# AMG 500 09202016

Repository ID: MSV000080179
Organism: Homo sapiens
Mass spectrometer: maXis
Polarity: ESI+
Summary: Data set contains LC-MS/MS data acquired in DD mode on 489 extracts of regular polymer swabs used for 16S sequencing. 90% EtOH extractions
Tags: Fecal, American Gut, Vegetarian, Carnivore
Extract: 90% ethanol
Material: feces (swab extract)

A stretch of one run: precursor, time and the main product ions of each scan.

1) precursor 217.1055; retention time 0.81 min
+++ [above 25% of base peak]: [217.1039]
++ [5-25%]: [133.9276 / 188.0759 / 172.0270 / 193.1351 / 198.1798 / 161.0133 / 170.9120 / 109.0649 / 147.9615]

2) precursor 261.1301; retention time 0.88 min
+++ [above 25% of base peak]: [261.1308]
++ [5-25%]: [120.0799 / 259.1150 / 226.9575 / 137.0941 / 130.0866 / 185.0572 / 105.0712 / 130.9684 / 213.9253 / 248.9525 / 227.0438 / 237.8896 / 120.0594 / 136.9561 / 137.0287 / 219.0611 / 199.1740 / 149.1063 / 253.0493 / 130.0442]

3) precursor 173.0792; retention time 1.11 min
+++ [above 25% of base peak]: [173.0791 / 150.0149]
++ [5-25%]: [125.9613 / 162.0064 / 107.9529 / 132.0019 / 167.9465 / 108.9586 / 155.1414 / 101.9408 / 153.9611 / 90.9006 / 150.0508 / 133.9321]

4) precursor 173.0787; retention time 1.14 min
+++ [above 25% of base peak]: [173.0777]
++ [5-25%]: [150.0126 / 99.0053 / 133.9804 / 148.9809 / 84.9570 / 102.9720 / 149.9442 / 167.9864 / 162.0096 / 129.1041 / 85.9629 / 123.0639]
+ [below 5%]: [90.9033]

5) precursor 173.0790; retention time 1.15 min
+++ [above 25% of base peak]: [173.0787 / 150.0128]
++ [5-25%]: [131.9303 / 122.0189 / 149.9404 / 84.9611 / 113.9633 / 118.9494 / 160.9787 / 167.9567 / 155.1023 / 129.0989 / 110.9755 / 150.1138]

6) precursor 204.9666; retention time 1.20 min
+++ [above 25% of base peak]: [183.0793 / 204.9659 / 177.9858 / 135.0459 / 186.0228 / 98.9790 / 138.9819 / 185.1263 / 153.9588 / 183.9532 / 161.0621 / 181.0400 / 154.9630 / 95.0862 / 118.9984]
++ [5-25%]: [176.0083]

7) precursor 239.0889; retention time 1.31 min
+++ [above 25% of base peak]: [239.0863 / 89.0591]
++ [5-25%]: [97.0992 / 101.9995 / 215.0208 / 198.9592 / 225.1025 / 133.0856 / 116.9938 / 195.1195 / 198.1077 / 211.1481 / 216.0334 / 205.9461 / 221.1337 / 151.0966 / 171.9292 / 221.1064 / 221.1990]
+ [below 5%]: [209.2638]

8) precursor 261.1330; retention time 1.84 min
+++ [above 25% of base peak]: [261.1332]
++ [5-25%]: [244.1758 / 147.0743 / 236.9982 / 251.0817 / 259.1252 / 256.9498 / 80.9478]

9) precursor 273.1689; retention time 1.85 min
+++ [above 25% of base peak]: [273.1663]
++ [5-25%]: [149.1301 / 137.0602 / 240.9319 / 251.9341 / 246.1345 / 199.0986 / 167.0736 / 257.1494 / 183.1431]
+ [below 5%]: [179.9985]

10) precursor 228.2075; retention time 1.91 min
+++ [above 25% of base peak]: [181.9488 / 204.9706 / 118.9424 / 175.9158 / 163.0310 / 163.9399 / 196.9464 / 97.0993 / 228.2051 / 174.9882 / 186.9562 / 203.9365 / 207.0559 / 114.9696 / 115.9707 / 116.0701 / 185.9331 / 136.9551 / 145.9244 / 225.0681 / 201.8634]
++ [5-25%]: [142.9648 / 205.9747 / 205.0872]

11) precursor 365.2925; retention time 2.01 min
+++ [above 25% of base peak]: [183.1498 / 156.1371]
++ [5-25%]: [184.1548 / 85.0639 / 339.2299 / 80.0585 / 228.1128 / 284.0883 / 345.1629 / 299.1252 / 205.0763 / 326.3488 / 348.2166]
+ [below 5%]: [157.1411 / 248.1449 / 337.2034 / 300.0920 / 359.2470 / 341.1671 / 363.1996 / 122.0276 / 223.0178 / 307.1171 / 341.0193 / 194.0419 / 321.0111 / 333.8589]

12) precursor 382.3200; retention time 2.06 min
+++ [above 25% of base peak]: [183.1506 / 156.1372]
++ [5-25%]: [184.1541 / 380.2281 / 331.2291 / 270.1009 / 245.1961 / 286.0033 / 110.1021]
+ [below 5%]: [335.1681 / 199.1065 / 199.0830 / 263.1298 / 296.0094 / 93.0661 / 151.9774 / 174.1315 / 333.2466 / 86.0954 / 339.3678 / 241.0350 / 254.1269 / 313.2020 / 206.1341 / 339.8401 / 367.2352 / 152.0576 / 331.8479 / 156.0696 / 199.0598 / 332.2181 / 297.9769]

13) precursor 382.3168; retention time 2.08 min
+++ [above 25% of base peak]: [183.1503 / 156.1367]
++ [5-25%]: [184.1538 / 126.0915 / 227.1246 / 369.1262 / 208.1885 / 130.0426 / 234.9973 / 290.1499]
+ [below 5%]: [335.1057 / 263.1060 / 136.0727 / 324.2111 / 123.0717 / 293.2120 / 202.0791 / 86.0989 / 336.1691 / 376.1794 / 121.1005 / 163.1416 / 165.9418 / 230.1058 / 314.0137 / 325.8611 / 364.1703 / 380.1255 / 245.0859 / 255.7148 / 291.2264 / 376.2195 / 95.0865 / 340.2229 / 157.1429 / 331.2105]

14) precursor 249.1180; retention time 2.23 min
+++ [above 25% of base peak]: [249.1154 / 207.0521 / 181.0430]
++ [5-25%]: [145.0133 / 163.0297 / 177.0004 / 139.0540 / 143.0040 / 196.0888 / 133.0148 / 84.9598 / 139.0752 / 195.0529 / 164.0663 / 234.0715 / 205.0823 / 233.0704 / 161.0617 / 119.0017 / 134.9745 / 205.0093 / 102.9687]
+ [below 5%]: [157.8367 / 190.0974]

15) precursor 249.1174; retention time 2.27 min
+++ [above 25% of base peak]: [249.1204]
++ [5-25%]: [139.0131 / 214.0185]
+ [below 5%]: [87.0443 / 193.0894 / 193.1180 / 189.0382 / 209.0471 / 160.0670 / 107.0826 / 131.9454 / 138.0549 / 117.0930 / 181.0395 / 207.0572]

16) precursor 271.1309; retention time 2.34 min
+++ [above 25% of base peak]: [271.1306]
++ [5-25%]: [251.0756 / 249.1184 / 207.0524 / 181.0353 / 219.9727 / 250.1194 / 152.1953 / 199.0634 / 233.0693 / 184.0784 / 196.0838 / 182.0718 / 205.0457 / 163.0310 / 131.0638]
+ [below 5%]: [107.0477 / 115.0081 / 249.0200 / 180.0791 / 230.0759 / 183.0727 / 198.1365 / 239.1731 / 174.9018 / 146.0766 / 209.0511 / 145.0177 / 258.9050 / 102.9939 / 117.0412 / 118.9962 / 198.0048 / 232.1117 / 162.9925 / 231.0311]

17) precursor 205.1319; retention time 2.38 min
+++ [above 25% of base peak]: [205.1285]
++ [5-25%]: [178.1183 / 181.9267 / 179.0499 / 196.1314]
+ [below 5%]: [161.9898 / 188.0692]

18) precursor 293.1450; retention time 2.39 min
+++ [above 25% of base peak]: [293.1467]
++ [5-25%]: [277.0964 / 163.0279 / 207.0546 / 181.0422 / 233.0705 / 177.0427 / 251.0788 / 139.1133 / 165.1105 / 139.0535 / 145.0462 / 161.0641]
+ [below 5%]: [137.0967 / 124.9927 / 177.1164 / 87.0340 / 160.0623 / 148.0562 / 121.0626 / 126.0144 / 271.0520 / 99.0396 / 101.0174 / 156.8869 / 148.1025 / 227.0825 / 269.0961 / 100.9891 / 157.1234 / 291.1914 / 223.0262 / 213.0658 / 253.0825 / 269.1706 / 173.1114]

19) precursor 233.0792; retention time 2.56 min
+++ [above 25% of base peak]: [233.0792 / 186.1869]
++ [5-25%]: [187.1903 / 86.0946 / 120.0698 / 173.1154 / 128.0686 / 168.0653 / 160.9100]
+ [below 5%]: [139.0697 / 159.0803 / 88.0726 / 196.0282]

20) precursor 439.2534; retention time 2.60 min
+++ [above 25% of base peak]: [89.0596 / 133.0848 / 177.1121 / 437.2338 / 144.0772 / 166.0904]
++ [5-25%]: [221.1376 / 80.0546 / 124.0814 / 155.0983 / 87.0449 / 188.1041 / 134.0920 / 175.0952 / 176.0952 / 283.1805 / 177.0848 / 102.0670 / 279.0744 / 232.1351 / 182.0785 / 201.1284 / 322.1430]
+ [below 5%]: [131.0729 / 90.0603 / 224.1562 / 193.0786 / 284.1868 / 115.0540 / 146.0942 / 202.1690 / 301.1204 / 310.1921 / 369.0578 / 375.2035 / 437.2876]

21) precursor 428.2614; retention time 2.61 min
+++ [above 25% of base peak]: [89.0587 / 133.0860 / 177.1134 / 102.0677]
++ [5-25%]: [124.0815 / 80.0550 / 155.1004 / 90.0625 / 221.1350 / 87.0410 / 115.0779 / 146.0944 / 168.1107 / 425.7213 / 210.1142]
+ [below 5%]: [134.0903 / 144.0805 / 159.1037 / 181.9717 / 425.2304 / 107.0698 / 186.1234 / 193.0515 / 393.2109 / 164.1103 / 175.0976 / 141.1446 / 120.0758 / 188.1030 / 282.1689 / 168.0558 / 351.1253 / 111.0673 / 408.2511 / 145.0998 / 426.2944]

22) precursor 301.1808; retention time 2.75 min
+++ [above 25% of base peak]: [121.0649 / 283.1698 / 301.1830 / 147.0795 / 135.0806 / 149.0970 / 159.0838]
++ [5-25%]: [173.0989 / 265.1614 / 284.1737 / 107.0861 / 163.1114 / 223.1136 / 187.1141 / 175.1112 / 161.0942 / 93.0703 / 119.0851 / 123.0806 / 133.0641 / 105.0711 / 171.0815 / 95.0829 / 241.1605 / 148.0873 / 255.1739 / 266.1635 / 145.0688 / 157.1039 / 133.1026 / 158.0727 / 91.0541 / 129.0719 / 122.0719 / 115.0541 / 208.0905]

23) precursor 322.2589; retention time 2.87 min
+++ [above 25% of base peak]: [322.2584]
++ [5-25%]: [156.1801 / 230.2133 / 121.0978 / 267.1847 / 131.0409 / 135.0489 / 187.1936 / 239.0949 / 119.0863 / 126.1328 / 156.0940 / 207.1185 / 141.1272 / 222.9979 / 120.0817 / 79.0553 / 175.0900 / 287.2038 / 240.1881 / 89.0776 / 81.0696 / 111.0374 / 151.1022 / 205.0813 / 88.0741 / 258.2094 / 118.0857 / 171.1937 / 199.1646 / 157.0897 / 309.1740 / 319.0287 / 320.2232 / 157.9853 / 226.1246]

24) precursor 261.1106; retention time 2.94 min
+++ [above 25% of base peak]: [261.1108]
+ [below 5%]: [199.1661 / 242.2015 / 249.9065 / 116.0535 / 133.1050 / 122.1009 / 131.0006 / 239.1084 / 200.1988 / 81.0683 / 259.1194 / 131.0816 / 88.0742 / 202.1036 / 201.1945 / 215.1055 / 177.0458 / 248.1343 / 223.1128]

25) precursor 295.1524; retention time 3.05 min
+++ [above 25% of base peak]: [236.1332 / 95.0838 / 169.0840 / 219.1497 / 153.0968 / 89.0609 / 83.0498 / 92.0602 / 167.0500 / 293.2106 / 151.1108 / 219.1116 / 186.0884 / 275.8970 / 277.2213 / 109.0999 / 123.0752 / 134.9588 / 238.1060 / 252.9787 / 293.1687 / 121.0656 / 177.1304 / 235.1322]
++ [5-25%]: [163.0984]

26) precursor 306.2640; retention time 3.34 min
+++ [above 25% of base peak]: [306.2671 / 214.2173]
++ [5-25%]: [258.2387 / 132.1010 / 166.1087 / 122.0731 / 130.0910 / 184.1776]
+ [below 5%]: [206.1563 / 162.1091 / 97.0231 / 238.1321 / 177.0403 / 257.9642 / 121.0676 / 165.1312 / 218.1895 / 110.0862 / 124.1224 / 183.1718 / 178.1582 / 88.0715 / 236.0693 / 304.1845]

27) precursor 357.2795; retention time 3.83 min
+++ [above 25% of base peak]: [357.2841 / 175.1494]
++ [5-25%]: [121.1001 / 163.1458 / 119.0865 / 229.1980 / 95.0865 / 215.1779 / 109.0999 / 175.1146 / 120.0893 / 147.1152 / 221.1535 / 108.0891 / 239.1776 / 177.1578 / 195.1362 / 161.1292 / 339.2745 / 231.2239 / 247.1731 / 127.0798 / 207.1349 / 229.1616 / 341.2174 / 257.2298 / 128.1151 / 159.1188 / 181.1096 / 203.1482 / 211.1316 / 263.1416 / 299.2156 / 189.1668 / 243.2138 / 355.2423]

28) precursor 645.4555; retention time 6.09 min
+++ [above 25% of base peak]: [645.4568]
+ [below 5%]: [343.3302 / 87.0434 / 297.2787 / 117.0903 / 137.1376 / 344.3307 / 147.1171 / 149.1359 / 175.1174 / 283.2618 / 643.4510 / 247.2390 / 81.0681 / 251.1901 / 387.3221 / 489.3730 / 99.1150 / 123.1184 / 339.7389 / 373.7817 / 279.1775 / 519.3844 / 157.1208 / 187.1513 / 606.8160 / 150.1043 / 432.2804 / 163.1176 / 242.1282 / 569.4018 / 643.8989 / 96.0890 / 231.2088 / 563.6852 / 94.0793]

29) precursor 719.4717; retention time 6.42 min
+++ [above 25% of base peak]: [719.4722 / 717.4783 / 311.2939]
+ [below 5%]: [184.0721 / 659.4746 / 133.0878 / 717.3902 / 660.4728 / 407.1866]

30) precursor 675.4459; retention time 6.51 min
+++ [above 25% of base peak]: [675.4448 / 673.4523]
++ [5-25%]: [311.2961]
+ [below 5%]: [615.4469 / 363.1682 / 227.2002 / 145.1062 / 364.1751 / 315.3043 / 616.4479 / 121.1036 / 115.0761 / 388.9254 / 133.0848 / 373.3543 / 128.0615 / 242.2824 / 402.8027 / 248.2498 / 557.3941 / 95.0852 / 319.2893 / 155.1443 / 177.1271 / 541.3921 / 381.2195 / 203.1323 / 228.2213 / 335.2538 / 509.3325 / 667.8905 / 123.1178 / 245.1536 / 552.0653 / 151.1202 / 198.0723]
